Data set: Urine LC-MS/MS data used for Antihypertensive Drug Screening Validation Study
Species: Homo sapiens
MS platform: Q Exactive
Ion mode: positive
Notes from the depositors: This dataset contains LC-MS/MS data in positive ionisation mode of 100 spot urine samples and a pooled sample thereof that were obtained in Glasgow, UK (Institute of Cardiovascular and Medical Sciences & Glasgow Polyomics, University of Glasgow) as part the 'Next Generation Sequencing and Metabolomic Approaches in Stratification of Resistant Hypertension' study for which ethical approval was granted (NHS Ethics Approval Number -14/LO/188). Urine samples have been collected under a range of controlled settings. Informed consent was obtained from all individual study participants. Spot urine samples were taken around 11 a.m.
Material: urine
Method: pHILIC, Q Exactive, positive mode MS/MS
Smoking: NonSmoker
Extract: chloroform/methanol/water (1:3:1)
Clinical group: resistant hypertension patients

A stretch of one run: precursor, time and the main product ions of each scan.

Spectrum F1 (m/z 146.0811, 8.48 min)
strong (>30%): 86.0604
medium (5-30%): 84.0810 87.0442 146.0818
weak (<5%): 69.0335

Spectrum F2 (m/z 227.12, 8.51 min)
strong (>30%): 114.0657
medium (5-30%): 157.0719 181.0708 185.0668
weak (<5%): 70.0651 72.0556 84.0445 84.0810 86.0711 116.0710 140.0462 152.0428 167.0557

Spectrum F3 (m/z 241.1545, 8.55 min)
strong (>30%): 241.1532
medium (5-30%): 58.0656 70.0651 84.0810 196.0962
weak (<5%): 125.0228 128.1071 144.1012 168.1010

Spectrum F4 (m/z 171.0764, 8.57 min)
strong (>30%): 95.0600 96.0683 125.0705 171.0773
medium (5-30%): 97.0755
weak (<5%): 54.0342 68.0496 81.0445 125.1075

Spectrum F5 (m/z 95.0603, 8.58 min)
strong (>30%): 53.9978 54.0343 95.0600
medium (5-30%): 68.0497
weak (<5%): 67.0294

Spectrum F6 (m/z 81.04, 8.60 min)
strong (>30%): 53.9977 54.0343

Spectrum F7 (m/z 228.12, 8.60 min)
strong (>30%): 114.0657 115.0696
medium (5-30%): 115.0624
weak (<5%): 70.0651 86.0711 166.0975

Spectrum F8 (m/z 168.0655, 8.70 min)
strong (>30%): 122.0601 150.0550 168.0659
medium (5-30%): 94.0650 108.0444 112.0397 126.0556
weak (<5%): 53.0389 67.0545 80.0491 96.0444 104.0500 123.0677 140.0698

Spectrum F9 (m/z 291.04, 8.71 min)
strong (>30%): 64.9275 195.9972 291.0437
medium (5-30%): 112.0511 124.9592 125.9802 219.0132
weak (<5%): 71.0605 86.0596 111.9644 123.9648 153.9743 177.9865

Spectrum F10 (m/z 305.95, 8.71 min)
strong (>30%): 62.9294 187.8828 193.9981 282.9287
medium (5-30%): 113.0601 122.9613 123.9819 217.0134 305.9472
weak (<5%): 112.0510 114.0657 175.9878 210.8998

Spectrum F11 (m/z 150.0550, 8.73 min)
strong (>30%): 94.0649 122.0598 150.0549
medium (5-30%): 86.0596 88.0753 108.0443 126.0554 132.1012
weak (<5%): 71.9877 95.9658 135.0872

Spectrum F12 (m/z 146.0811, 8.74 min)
strong (>30%): 84.0811 86.0598 146.0804
medium (5-30%): 128.0698
weak (<5%): 62.9293 69.0335 82.0652 87.0441

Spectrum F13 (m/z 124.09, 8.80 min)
strong (>30%): 124.0867
medium (5-30%): 83.0599
weak (<5%): 53.9337 67.0669 96.0443

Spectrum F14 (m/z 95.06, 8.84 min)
strong (>30%): 53.9977 54.0343 95.0599
medium (5-30%): 68.0496
weak (<5%): 55.0419

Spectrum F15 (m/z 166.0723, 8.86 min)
strong (>30%): 114.0657 166.0730
medium (5-30%): 124.0500 149.0452
weak (<5%): 79.0291 115.0695 142.0608 158.1171

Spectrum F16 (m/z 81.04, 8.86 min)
strong (>30%): 53.9978 54.0342

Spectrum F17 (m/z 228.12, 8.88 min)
strong (>30%): 114.0657 115.0694
medium (5-30%): 115.0624
weak (<5%): 86.0710 87.0749

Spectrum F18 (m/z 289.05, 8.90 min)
strong (>30%): 62.9295 193.9984 289.0480
medium (5-30%): 112.0499 113.0593 122.9617 123.9820 217.0139
weak (<5%): 71.0606 109.9656 114.0662 121.9655 136.9773 151.9778 166.0043 175.9866

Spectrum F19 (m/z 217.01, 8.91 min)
strong (>30%): 62.9295 193.9984
medium (5-30%): 122.9617 123.9821
weak (<5%): 71.0600 72.0807 109.9657 112.0499 175.9872

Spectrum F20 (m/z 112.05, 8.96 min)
strong (>30%): 57.0448 95.0602 112.0511
medium (5-30%): 94.0286 95.0241

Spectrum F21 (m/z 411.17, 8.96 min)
strong (>30%): 166.0730
medium (5-30%): 149.0455 153.0396 167.0558
weak (<5%): 128.0453

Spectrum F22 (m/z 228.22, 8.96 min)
strong (>30%): 114.0658 115.0695
medium (5-30%): 115.0625
weak (<5%): 86.0711

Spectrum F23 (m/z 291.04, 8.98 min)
strong (>30%): 64.9275 195.9973 291.0439
medium (5-30%): 124.9593 125.9806 219.0138
weak (<5%): 71.0606 111.9645 112.0513 138.9756 153.9744 154.0469 177.9845

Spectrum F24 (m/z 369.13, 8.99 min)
strong (>30%): 130.0656 176.0697
medium (5-30%): 103.0545
weak (<5%): 85.0286

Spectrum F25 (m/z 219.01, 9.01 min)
strong (>30%): 64.9274 195.9968
medium (5-30%): 124.9592 125.9803 219.0133
weak (<5%): 112.0511 177.9867

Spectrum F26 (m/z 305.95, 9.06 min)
strong (>30%): 62.9294 187.8829 193.9980 282.9333
medium (5-30%): 114.0669 122.9617 123.9820 217.0141 265.0714 283.0828 305.9459
weak (<5%): 56.9651 109.9668 112.0511 113.0602 151.9771 170.0235 175.9880 188.0348 210.9000 264.9200 282.9654

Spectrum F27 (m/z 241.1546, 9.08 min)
strong (>30%): 58.0656 241.1531
medium (5-30%): 70.0650 84.0810
weak (<5%): 72.0804 98.0960 128.1068 144.1012 168.1030 196.0962

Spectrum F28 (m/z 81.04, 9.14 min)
strong (>30%): 53.9978 54.0342
weak (<5%): 65.0078 67.9406

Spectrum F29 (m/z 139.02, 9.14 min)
strong (>30%): 56.9652
medium (5-30%): 97.0475 122.0600
weak (<5%): 55.0179 67.0627 73.0282 94.0649 95.0688 116.0023

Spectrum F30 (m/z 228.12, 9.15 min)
strong (>30%): 114.0657 115.0694
medium (5-30%): 115.0624
weak (<5%): 86.0710 110.0717

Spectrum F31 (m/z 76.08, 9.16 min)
strong (>30%): 58.0655 59.0730

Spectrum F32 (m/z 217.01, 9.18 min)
strong (>30%): 62.9295 193.9983
medium (5-30%): 122.9616 123.9819 144.1013 217.0139
weak (<5%): 71.0605 109.0763 109.9656 112.0499 121.9654 136.9772 151.9770 166.0040 175.9870

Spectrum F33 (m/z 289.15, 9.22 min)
strong (>30%): 62.9294 114.0658 193.9983
medium (5-30%): 122.9615 123.9817 217.0143
weak (<5%): 71.0600 85.0286 86.0596 112.0499 151.9770 166.0041

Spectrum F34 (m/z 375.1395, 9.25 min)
strong (>30%): 108.0442 182.0806
medium (5-30%): 80.0498 140.0712
weak (<5%): 85.0286

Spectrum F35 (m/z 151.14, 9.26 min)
strong (>30%): 58.0655 76.0759
medium (5-30%): 59.0731

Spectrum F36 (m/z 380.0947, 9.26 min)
strong (>30%): 204.0633
medium (5-30%): 114.0667 380.0936
weak (<5%): 81.0336 204.1026

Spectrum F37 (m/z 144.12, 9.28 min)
strong (>30%): 58.0652 84.0811
medium (5-30%): 98.0961 102.0548

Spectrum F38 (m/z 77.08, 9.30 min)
strong (>30%): 59.0688 60.0766
medium (5-30%): 77.0788

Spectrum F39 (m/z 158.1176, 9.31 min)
strong (>30%): 158.1172
medium (5-30%): 58.0656 70.0651 98.0602 98.0961 116.0711
weak (<5%): 55.0180 56.0499 57.0336 67.0544 68.0496 71.0492 71.0730 72.0444 84.0809 94.0649 95.0486 102.0547 112.0758 112.0949 112.1118 140.1074

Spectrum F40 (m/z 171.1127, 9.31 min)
strong (>30%): 125.1077 171.1135
medium (5-30%): 57.0575 81.0448 84.0445 84.0811 108.0806 125.0708 130.0503 154.0540
weak (<5%): 56.0497 58.0653 72.0444 111.0919

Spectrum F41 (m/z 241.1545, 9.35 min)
strong (>30%): 241.1532
medium (5-30%): 58.0652 70.0650 84.0810 196.0963
weak (<5%): 72.0810 98.0960 121.0280 128.1075 144.1012 168.1010

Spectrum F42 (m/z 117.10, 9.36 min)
strong (>30%): 58.0655 59.0730 76.0759

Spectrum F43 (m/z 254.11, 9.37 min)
strong (>30%): 254.1096
medium (5-30%): 70.0649 140.0162 145.9348 166.0954 167.0804 203.0200 237.0817 251.7820
weak (<5%): 70.0599

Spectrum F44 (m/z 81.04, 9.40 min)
strong (>30%): 54.0343
medium (5-30%): 53.9977
weak (<5%): 53.0389

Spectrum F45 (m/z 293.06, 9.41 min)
strong (>30%): 204.0082 248.0345
weak (<5%): 232.0394

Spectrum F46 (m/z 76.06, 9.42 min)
strong (>30%): 58.0655 59.0730

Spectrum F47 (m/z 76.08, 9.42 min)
strong (>30%): 58.0655 59.0730

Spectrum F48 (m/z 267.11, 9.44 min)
strong (>30%): 98.9840 114.0658
medium (5-30%): 110.0718 154.0541 249.0983
weak (<5%): 84.0444 86.0710 150.0550 221.1037 267.1092

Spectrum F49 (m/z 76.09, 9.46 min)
strong (>30%): 58.0655 59.0734

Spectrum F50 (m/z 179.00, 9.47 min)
strong (>30%): 58.0656 104.9682 119.9916 156.0075
medium (5-30%): 90.9160 100.9365 102.9524 122.9784 136.9939 138.0493 160.9940
weak (<5%): 59.0730 62.9293 87.0441 106.9470 118.9845 120.9624

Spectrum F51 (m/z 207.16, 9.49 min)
strong (>30%): 132.1025
medium (5-30%): 58.0656 59.0731 132.0681
weak (<5%): 76.0754 89.0596 165.0484 166.0832

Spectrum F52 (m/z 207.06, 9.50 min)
strong (>30%): 132.1025
medium (5-30%): 58.0656 59.0731 132.0681 207.0575
weak (<5%): 76.0754 89.0597 165.0485 166.0851

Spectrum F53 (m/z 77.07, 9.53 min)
strong (>30%): 59.0688 60.0766

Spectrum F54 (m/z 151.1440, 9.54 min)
strong (>30%): 76.0759
medium (5-30%): 58.0655 59.0731

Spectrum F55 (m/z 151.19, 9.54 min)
strong (>30%): 58.0654 76.0758
medium (5-30%): 59.0734

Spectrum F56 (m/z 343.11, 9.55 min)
strong (>30%): 132.0449
medium (5-30%): 104.0491 150.0549
weak (<5%): 53.0389 76.0753

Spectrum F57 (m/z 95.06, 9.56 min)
strong (>30%): 53.9978 54.0343
medium (5-30%): 95.0600
weak (<5%): 57.3429 57.4733 57.4766 58.7701 71.3243 75.7766 86.3603

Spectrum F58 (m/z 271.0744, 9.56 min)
strong (>30%): 96.0443 140.0161 182.0268
medium (5-30%): 112.0217 166.0323 208.0415
weak (<5%): 68.0497 121.0104 149.0054 225.0690 254.0475

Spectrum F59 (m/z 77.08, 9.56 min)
strong (>30%): 59.0688 60.0766 77.0789

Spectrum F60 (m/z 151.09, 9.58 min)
strong (>30%): 76.0758
medium (5-30%): 58.0655 59.0730

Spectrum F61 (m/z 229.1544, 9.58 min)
strong (>30%): 70.0650 229.1531
medium (5-30%): 58.0656 60.0810 96.0809 142.0865
weak (<5%): 59.0730 68.0496 76.0759 114.0553 114.0910 124.0748

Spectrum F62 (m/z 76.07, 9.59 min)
strong (>30%): 58.0654 59.0734

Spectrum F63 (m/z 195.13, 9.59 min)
strong (>30%): 58.0655 76.0759
medium (5-30%): 59.0730
